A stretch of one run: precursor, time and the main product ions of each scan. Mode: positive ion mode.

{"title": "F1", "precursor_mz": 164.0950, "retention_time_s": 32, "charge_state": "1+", "mz_values": [106.0406, 106.0646, 107.0340, 108.0551, 120.0461, 121.0507, 121.0720, 122.0612, 123.0427, 123.0689, 123.1235, 133.0501, 135.0682, 136.0672, 136.0973, 137.0815, 147.0927, 148.0611, 149.0711, 149.1011, 162.0768, 164.0940], "intensity_values": [9, 2, 3, 7, 8, 15, 3, 6, 5, 8, 1, 3, 7, 3, 1, 3, 3, 5, 15, 1, 8, 100]}

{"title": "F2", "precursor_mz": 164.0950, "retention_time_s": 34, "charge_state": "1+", "mz_values": [108.0580, 108.0725, 120.0421, 121.0502, 121.0817, 122.0574, 149.0708, 149.1721, 162.0800, 162.1323, 164.0955], "intensity_values": [7, 2, 21, 31, 1, 10, 28, 3, 14, 1, 100]}

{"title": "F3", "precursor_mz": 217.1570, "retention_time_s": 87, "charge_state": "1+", "mz_values": [100.0753, 102.0925, 114.0960, 128.1093, 161.1310, 175.1403], "intensity_values": [45, 100, 5, 9, 39, 25]}

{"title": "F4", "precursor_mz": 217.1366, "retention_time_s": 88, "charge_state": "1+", "mz_values": [102.0828, 126.0804, 161.1149, 217.1338], "intensity_values": [11, 10, 100, 43]}

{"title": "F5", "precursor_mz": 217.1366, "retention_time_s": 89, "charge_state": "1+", "mz_values": [102.0827, 128.0953, 144.0907, 161.1155], "intensity_values": [100, 15, 11, 58]}

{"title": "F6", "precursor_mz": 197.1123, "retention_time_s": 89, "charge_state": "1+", "mz_values": [124.0648, 124.1010, 137.0594, 153.0506], "intensity_values": [68, 45, 69, 100]}

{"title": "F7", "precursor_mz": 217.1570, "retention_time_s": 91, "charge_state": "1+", "mz_values": [102.0883, 114.0942, 126.0925, 128.1068, 143.1290, 161.1299, 162.1308, 172.0760, 217.1532], "intensity_values": [3, 8, 7, 17, 9, 100, 30, 7, 22]}

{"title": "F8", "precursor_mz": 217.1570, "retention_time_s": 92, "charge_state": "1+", "mz_values": [102.0929, 114.0919, 161.1293, 175.1395, 217.1563], "intensity_values": [24, 7, 100, 5, 42]}

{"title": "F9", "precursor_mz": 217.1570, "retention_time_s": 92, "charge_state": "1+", "mz_values": [102.0932, 126.0909, 128.1063, 144.1015, 144.1366, 161.1281], "intensity_values": [100, 19, 22, 29, 3, 13]}

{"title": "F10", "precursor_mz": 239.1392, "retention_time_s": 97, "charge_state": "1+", "mz_values": [107.6142, 141.5871, 239.1361], "intensity_values": [6, 5, 100]}

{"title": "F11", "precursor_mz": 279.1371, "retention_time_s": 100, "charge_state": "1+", "mz_values": [147.0923, 148.0954, 279.1366], "intensity_values": [100, 14, 47]}

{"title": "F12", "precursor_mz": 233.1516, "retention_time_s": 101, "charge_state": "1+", "mz_values": [100.0769, 102.0673, 102.0919, 135.1144, 177.1237], "intensity_values": [40, 9, 100, 51, 7]}

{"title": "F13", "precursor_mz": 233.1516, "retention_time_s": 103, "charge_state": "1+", "mz_values": [100.0795, 102.0922, 135.1143, 135.1572], "intensity_values": [22, 60, 100, 9]}

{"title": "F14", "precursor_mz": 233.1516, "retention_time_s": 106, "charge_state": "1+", "mz_values": [102.0920, 102.1201, 135.1257, 147.0943, 147.1423, 179.1592, 208.9885], "intensity_values": [100, 11, 34, 35, 4, 6, 5]}

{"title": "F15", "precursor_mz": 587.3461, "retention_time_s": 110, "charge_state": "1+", "mz_values": [102.0886, 138.0855, 154.0830, 165.1031, 183.1023, 185.9685, 187.1094, 201.1253, 287.1272, 301.1425, 305.2147, 352.1972, 369.2174, 376.2590, 383.2227, 387.2253, 388.2375, 401.2438, 402.8127, 484.2456, 583.6047, 587.3465], "intensity_values": [3, 2, 8, 3, 3, 3, 4, 7, 7, 3, 3, 3, 8, 3, 3, 41, 3, 19, 4, 3, 2, 100]}

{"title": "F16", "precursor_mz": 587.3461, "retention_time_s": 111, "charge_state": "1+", "mz_values": [147.0884, 166.0866, 282.9362, 387.2163, 438.4662, 564.1422, 584.1268, 585.4581, 587.3453], "intensity_values": [1, 2, 1, 11, 1, 1, 2, 2, 100]}

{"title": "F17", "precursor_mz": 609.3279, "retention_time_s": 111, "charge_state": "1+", "mz_values": [120.9746, 123.0035, 123.0889, 123.1116, 123.1292, 123.1467, 493.2305, 576.9334, 605.4357, 605.6017, 606.3856, 607.2601, 609.3266], "intensity_values": [1, 9, 14, 3, 1, 1, 2, 1, 1, 2, 1, 1, 100]}

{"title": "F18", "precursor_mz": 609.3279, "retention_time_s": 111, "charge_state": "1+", "mz_values": [123.0081, 123.0854, 123.0966, 123.1120, 177.0974, 222.1030, 223.1079, 234.1234, 235.1234, 265.1162, 265.1327, 294.1787, 295.1235, 309.1905, 311.2131, 323.2092, 327.2069, 334.1687, 377.2180, 423.2142, 566.3345, 609.3262], "intensity_values": [21, 30, 15, 6, 7, 26, 10, 17, 12, 20, 12, 13, 16, 24, 10, 14, 8, 14, 13, 13, 8, 100]}

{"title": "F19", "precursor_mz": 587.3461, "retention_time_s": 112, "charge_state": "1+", "mz_values": [112.0387, 149.1296, 165.1050, 187.1136, 341.1739, 387.2249, 566.0613, 583.5166, 583.5626, 583.6055, 584.1273, 584.8325, 587.3462], "intensity_values": [6, 4, 11, 4, 2, 5, 1, 1, 2, 3, 1, 2, 100]}

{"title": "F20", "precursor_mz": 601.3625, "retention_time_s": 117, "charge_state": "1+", "mz_values": [102.0904, 158.1168, 158.1361, 165.1145, 183.1146, 201.1243, 201.1751, 202.1288, 219.1321, 301.1456, 366.8221, 399.6829, 401.1424, 401.2450, 401.3113, 402.2343, 402.8544, 402.9779, 435.2661, 601.3589], "intensity_values": [7, 8, 4, 2, 6, 17, 1, 3, 4, 15, 1, 5, 6, 19, 1, 6, 1, 1, 5, 100]}

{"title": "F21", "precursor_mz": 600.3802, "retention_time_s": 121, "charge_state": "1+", "mz_values": [158.1181, 158.1781, 159.1247, 600.3781], "intensity_values": [77, 2, 14, 100]}

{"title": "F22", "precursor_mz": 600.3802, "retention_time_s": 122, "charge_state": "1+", "mz_values": [116.1064, 117.0729, 158.1178, 596.8438, 596.9118, 597.2094, 600.3802], "intensity_values": [12, 8, 37, 1, 3, 2, 100]}

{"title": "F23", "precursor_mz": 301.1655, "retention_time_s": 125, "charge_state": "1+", "mz_values": [123.0684, 163.0740, 163.1663, 166.0870, 166.1096, 177.0834], "intensity_values": [12, 100, 6, 29, 3, 37]}

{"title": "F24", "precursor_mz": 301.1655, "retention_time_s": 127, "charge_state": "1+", "mz_values": [162.9708, 162.9930, 163.0745, 163.1307, 164.0772, 165.0876, 166.0945, 177.0930, 177.1620, 195.0932, 239.1316], "intensity_values": [3, 3, 100, 3, 10, 19, 3, 24, 4, 5, 7]}

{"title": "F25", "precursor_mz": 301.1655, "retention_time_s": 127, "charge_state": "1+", "mz_values": [136.0615, 163.0754, 163.1064, 165.0916, 165.1115, 177.0879, 177.1020], "intensity_values": [38, 100, 7, 38, 8, 34, 14]}

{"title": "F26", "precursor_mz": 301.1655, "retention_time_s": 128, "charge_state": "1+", "mz_values": [125.0666, 163.0743, 163.1041, 165.0851, 179.2290, 187.9282], "intensity_values": [100, 66, 9, 78, 5, 33]}

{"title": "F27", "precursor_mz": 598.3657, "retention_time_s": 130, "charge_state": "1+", "mz_values": [116.1072, 158.1195, 159.1210, 598.3641], "intensity_values": [6, 25, 4, 100]}

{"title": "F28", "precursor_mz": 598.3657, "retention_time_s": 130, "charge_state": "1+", "mz_values": [100.0716, 116.0716, 116.1040, 158.1189, 159.1228, 423.2368, 598.3632], "intensity_values": [5, 15, 6, 100, 10, 5, 24]}

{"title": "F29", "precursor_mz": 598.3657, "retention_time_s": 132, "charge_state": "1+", "mz_values": [100.0740, 113.0575, 116.1074, 158.1198, 598.3649], "intensity_values": [2, 3, 5, 50, 100]}

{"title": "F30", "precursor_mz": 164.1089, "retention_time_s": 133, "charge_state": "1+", "mz_values": [103.0542, 103.0753, 104.6141, 105.0714, 105.2173, 105.2448, 120.3568], "intensity_values": [100, 10, 24, 66, 8, 7, 4]}

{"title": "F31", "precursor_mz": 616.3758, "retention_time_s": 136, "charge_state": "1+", "mz_values": [116.0686, 158.1170, 158.1446, 158.1604, 216.1113, 266.1411], "intensity_values": [17, 100, 11, 4, 10, 18]}

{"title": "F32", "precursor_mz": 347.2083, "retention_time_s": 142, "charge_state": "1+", "mz_values": [163.0739, 177.0858, 239.1273, 240.1305, 283.1472, 315.1840], "intensity_values": [66, 3, 100, 13, 3, 13]}

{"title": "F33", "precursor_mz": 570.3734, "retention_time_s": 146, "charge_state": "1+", "mz_values": [116.1102, 158.0620, 158.1194, 158.1708, 570.3705], "intensity_values": [4, 2, 61, 2, 100]}

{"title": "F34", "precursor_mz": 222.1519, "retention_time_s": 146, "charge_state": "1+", "mz_values": [111.0813, 112.0775, 112.1226, 113.0768, 222.1524], "intensity_values": [12, 100, 4, 5, 20]}

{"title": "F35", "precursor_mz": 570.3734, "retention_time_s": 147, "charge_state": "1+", "mz_values": [100.0756, 113.0614, 114.0918, 116.0717, 116.1085, 158.1193, 159.1214], "intensity_values": [9, 11, 9, 57, 11, 100, 5]}

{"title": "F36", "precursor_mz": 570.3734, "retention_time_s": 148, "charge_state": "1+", "mz_values": [100.0773, 113.0603, 116.0723, 116.1068, 128.1083, 158.1196], "intensity_values": [10, 14, 41, 11, 5, 100]}

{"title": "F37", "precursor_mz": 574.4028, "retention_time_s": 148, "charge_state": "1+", "mz_values": [116.1078, 157.9488, 158.1185, 159.1217, 195.1405, 281.1652, 323.2302, 556.3848, 574.4019], "intensity_values": [6, 2, 60, 5, 3, 3, 2, 15, 100]}

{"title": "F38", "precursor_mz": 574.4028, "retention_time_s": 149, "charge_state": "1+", "mz_values": [116.0708, 116.1087, 158.1196, 159.1265, 176.1273, 556.3977, 557.3951, 570.8649, 571.1068, 574.4003], "intensity_values": [1, 10, 44, 2, 2, 10, 3, 2, 2, 100]}

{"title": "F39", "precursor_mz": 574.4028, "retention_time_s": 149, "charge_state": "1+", "mz_values": [116.0730, 116.1080, 158.1190, 158.1526, 556.3884, 574.4000], "intensity_values": [7, 14, 100, 7, 7, 12]}

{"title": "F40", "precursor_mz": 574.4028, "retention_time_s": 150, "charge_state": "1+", "mz_values": [100.0737, 113.0596, 116.0715, 116.1070, 135.1152, 139.1151, 158.1191, 159.1241, 163.1146, 223.1684], "intensity_values": [9, 17, 100, 14, 3, 7, 86, 5, 8, 6]}

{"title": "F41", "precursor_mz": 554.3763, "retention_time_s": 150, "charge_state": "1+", "mz_values": [113.0605, 116.0718, 116.1071, 117.0748, 158.1207, 158.1743, 159.1185, 161.0997, 193.1577], "intensity_values": [18, 72, 26, 6, 100, 3, 6, 8, 4]}

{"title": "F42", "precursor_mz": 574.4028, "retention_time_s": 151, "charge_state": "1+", "mz_values": [116.0706, 116.1031, 117.0733, 158.0910, 158.1199, 159.1249, 556.3937, 557.3840, 574.4012], "intensity_values": [6, 9, 3, 5, 99, 5, 13, 7, 100]}

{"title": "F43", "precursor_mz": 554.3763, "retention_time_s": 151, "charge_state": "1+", "mz_values": [113.0600, 116.1029, 158.1185, 158.1520, 158.1693, 325.1968, 554.3752], "intensity_values": [6, 3, 100, 7, 3, 4, 90]}

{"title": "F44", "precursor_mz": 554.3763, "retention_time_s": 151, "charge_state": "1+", "mz_values": [101.0818, 111.1202, 113.0614, 114.0651, 114.0899, 115.0762, 116.0724, 116.1093, 158.1195, 173.1352], "intensity_values": [6, 6, 22, 6, 8, 7, 21, 28, 100, 5]}

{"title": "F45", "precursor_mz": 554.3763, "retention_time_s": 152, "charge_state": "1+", "mz_values": [100.0755, 100.1177, 113.0609, 113.0746, 114.0908, 116.0704, 116.1087, 116.1479, 140.1052, 140.1193, 158.1193, 158.1736], "intensity_values": [32, 4, 17, 10, 12, 50, 49, 4, 17, 9, 100, 3]}

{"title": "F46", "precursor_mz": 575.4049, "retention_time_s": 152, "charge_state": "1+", "mz_values": [101.0784, 116.0719, 116.1040, 116.1179, 117.0725, 117.0899, 128.1076, 158.1155, 158.1667, 159.1223, 160.1284, 196.1270, 252.1713], "intensity_values": [18, 38, 11, 6, 10, 3, 3, 100, 5, 47, 17, 11, 17]}

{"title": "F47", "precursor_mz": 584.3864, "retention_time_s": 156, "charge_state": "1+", "mz_values": [140.1085, 158.1190, 158.1823, 159.1252, 165.0580, 584.3860], "intensity_values": [3, 83, 3, 5, 7, 100]}

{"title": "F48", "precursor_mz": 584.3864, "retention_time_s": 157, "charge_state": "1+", "mz_values": [100.0752, 113.0645, 114.0610, 114.0939, 116.0720, 116.1074, 158.1194, 158.1885, 191.1080, 229.1093], "intensity_values": [7, 7, 4, 3, 46, 11, 100, 3, 9, 5]}

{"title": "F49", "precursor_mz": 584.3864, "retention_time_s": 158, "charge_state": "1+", "mz_values": [107.0842, 113.0584, 116.1061, 158.1167, 158.1561, 160.1622, 581.3968, 581.9255, 584.3845], "intensity_values": [4, 4, 8, 70, 2, 3, 3, 6, 100]}

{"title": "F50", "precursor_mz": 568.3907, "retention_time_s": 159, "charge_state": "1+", "mz_values": [116.0725, 116.1089, 158.1188, 158.1967, 229.1411, 568.3919], "intensity_values": [4, 9, 81, 3, 3, 100]}

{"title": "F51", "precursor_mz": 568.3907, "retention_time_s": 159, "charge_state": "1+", "mz_values": [100.0781, 113.0613, 114.0945, 116.0718, 116.1073, 128.1117, 158.1190], "intensity_values": [14, 19, 4, 32, 12, 3, 100]}

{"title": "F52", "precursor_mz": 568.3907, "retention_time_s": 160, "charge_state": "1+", "mz_values": [116.1086, 158.1194, 159.1228, 564.9690, 568.3917], "intensity_values": [10, 81, 3, 3, 100]}

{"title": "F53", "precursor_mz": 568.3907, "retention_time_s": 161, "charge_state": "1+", "mz_values": [116.0740, 158.1185, 159.1189, 566.7781, 568.3868], "intensity_values": [4, 100, 6, 3, 78]}

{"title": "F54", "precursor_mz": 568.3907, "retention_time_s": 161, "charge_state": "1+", "mz_values": [100.0738, 113.0578, 116.0721, 116.1085, 158.1180, 159.1207], "intensity_values": [8, 7, 31, 23, 100, 6]}

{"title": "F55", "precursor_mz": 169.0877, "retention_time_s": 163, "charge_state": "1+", "mz_values": [108.0569, 110.6311, 139.0414, 169.0871], "intensity_values": [39, 3, 16, 100]}

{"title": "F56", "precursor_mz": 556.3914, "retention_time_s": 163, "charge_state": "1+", "mz_values": [117.1099, 158.1189, 159.1817, 179.8678, 321.7975, 393.2698, 393.3291, 400.1352, 556.3889], "intensity_values": [7, 13, 3, 1, 2, 11, 2, 1, 100]}

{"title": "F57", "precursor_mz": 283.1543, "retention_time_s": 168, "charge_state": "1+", "mz_values": [177.0912, 177.1760, 178.0953, 191.1078, 207.0415, 207.0986, 253.1357], "intensity_values": [100, 4, 17, 3, 12, 38, 3]}

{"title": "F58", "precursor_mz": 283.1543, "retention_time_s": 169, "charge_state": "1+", "mz_values": [125.0021, 158.1232, 166.1127, 177.0895, 177.1255, 178.0941], "intensity_values": [4, 6, 11, 100, 17, 3]}

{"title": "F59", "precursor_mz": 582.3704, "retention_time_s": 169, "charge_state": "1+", "mz_values": [158.1186, 582.3702], "intensity_values": [68, 100]}

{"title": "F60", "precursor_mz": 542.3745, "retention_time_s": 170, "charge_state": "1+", "mz_values": [101.9337, 102.0548, 102.0929, 114.0914, 128.0759, 144.1032, 145.1536, 146.0828, 146.1079], "intensity_values": [3, 51, 20, 8, 10, 100, 4, 20, 4]}

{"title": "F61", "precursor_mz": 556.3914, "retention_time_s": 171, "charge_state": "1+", "mz_values": [113.0610, 116.0724, 116.1084, 146.0807, 158.1193, 556.3904], "intensity_values": [2, 2, 4, 2, 57, 100]}

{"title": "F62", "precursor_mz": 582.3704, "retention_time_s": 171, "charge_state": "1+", "mz_values": [158.1190, 158.1680, 582.3697], "intensity_values": [100, 4, 98]}

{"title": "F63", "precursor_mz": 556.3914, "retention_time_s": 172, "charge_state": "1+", "mz_values": [100.0763, 113.0613, 114.0914, 116.0718, 116.1068, 158.1195], "intensity_values": [3, 12, 7, 67, 19, 100]}

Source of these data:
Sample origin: Salinispora mooreana
MS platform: 6520 Quadrupole Time-of-Flight LC/MS
Run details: time: day 7; extract: ethyl acetate; strain: CNS_237; setting: isolation site: Palau; medium: A1 medium
Title: Salinispora chemotyping project
